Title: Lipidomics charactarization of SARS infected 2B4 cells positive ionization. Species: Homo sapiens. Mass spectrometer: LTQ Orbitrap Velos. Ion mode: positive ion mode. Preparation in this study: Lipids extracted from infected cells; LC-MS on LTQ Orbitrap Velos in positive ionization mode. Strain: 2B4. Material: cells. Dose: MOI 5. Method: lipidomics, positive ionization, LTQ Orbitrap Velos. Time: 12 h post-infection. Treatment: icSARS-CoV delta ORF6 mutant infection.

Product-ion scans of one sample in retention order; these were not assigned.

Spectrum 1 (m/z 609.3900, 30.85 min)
  141.0535:43
  209.1156:25
  237.1102:57
  281.1361:64
  298.3080:999
  299.3114:318
  337.1983:52
  440.2028:50
  441.2064:65
  496.2650:175
  497.2682:386
  553.3328:33
  590.4740:43
  591.4767:32

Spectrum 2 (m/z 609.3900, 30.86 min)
  298.2696:132
  299.2659:43
  496.2765:39
  497.2706:84
  552.3812:236
  553.3237:999
  553.9354:57
  576.5080:23
  590.5078:31
  591.4876:35

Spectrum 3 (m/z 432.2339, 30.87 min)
  268.1830:62
  311.2433:350
  312.2791:870
  313.3709:157
  319.1202:76
  320.8715:269
  321.9579:63
  322.8648:217
  326.2617:53
  344.0140:61
  345.2100:48
  376.2057:263
  386.2643:64
  396.3092:87
  397.2967:62
  413.4262:117
  414.3322:309
  415.2042:999

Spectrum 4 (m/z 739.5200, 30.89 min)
  211.0352:218
  247.2783:252
  265.2249:596
  285.3436:199
  303.2706:438
  321.2525:172
  376.2618:273
  401.2939:297
  419.3589:288
  457.2734:191
  475.3527:396
  598.5762:341
  603.5909:890
  641.6072:166
  683.4897:276
  703.5873:201
  721.5609:999
  722.4578:300

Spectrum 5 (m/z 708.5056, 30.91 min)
  183.9767:274
  185.1081:35
  306.2250:26
  319.2628:26
  390.2291:141
  464.2934:46
  482.3672:999
  567.5008:30
  607.4613:37
  624.4738:47
  649.5115:21
  652.4348:76
  672.5317:35
  673.4475:23
  690.5878:400
  691.5687:75
  693.0076:29

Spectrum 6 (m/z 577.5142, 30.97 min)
  123.0507:16
  135.0561:26
  137.1283:19
  149.0786:20
  151.0721:22
  165.1022:21
  221.2282:14
  237.1911:41
  239.1778:149
  247.1901:64
  265.2037:273
  267.2118:15
  321.2578:94
  341.2461:23
  503.4647:60
  521.3692:40
  559.4324:50
  577.5096:999

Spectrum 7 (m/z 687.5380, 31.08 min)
  184.0210:999
  669.5689:190
  670.5995:42

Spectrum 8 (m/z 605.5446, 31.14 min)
  135.0251:22
  137.0652:16
  149.0646:18
  151.0512:16
  165.1294:12
  247.1743:53
  249.1950:19
  265.1858:286
  266.1208:12
  267.2003:119
  321.2290:55
  323.3396:12
  325.2436:9
  341.2531:41
  531.5092:53
  549.3519:33
  587.4977:13
  605.5513:999

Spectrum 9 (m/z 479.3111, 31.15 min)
  95.0853:21
  109.0999:22
  226.2507:33
  349.1752:59
  367.1059:307
  367.1872:999
  423.1685:302
  423.2551:45
  479.3114:358

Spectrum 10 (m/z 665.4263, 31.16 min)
  443.2834:63
  499.3361:60
  553.3376:37
  591.3987:108
  609.3895:579
  647.4481:999
  648.1748:57

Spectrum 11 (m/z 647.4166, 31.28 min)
  379.2625:7
  423.1298:14
  479.2008:65
  480.2001:20
  535.2908:88
  536.2612:27
  591.3452:153
  592.3550:16
  629.5135:15
  630.4037:5
  647.4229:999

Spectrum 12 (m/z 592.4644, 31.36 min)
  184.0046:32
  265.2119:12
  298.2779:239
  299.3690:30
  321.1940:62
  424.3416:13
  480.3091:26
  481.3129:8
  515.4822:13
  533.5790:12
  535.3449:11
  536.3236:100
  537.4097:11
  556.5069:9
  562.3944:8
  574.4545:153
  575.4364:46
  592.4719:999
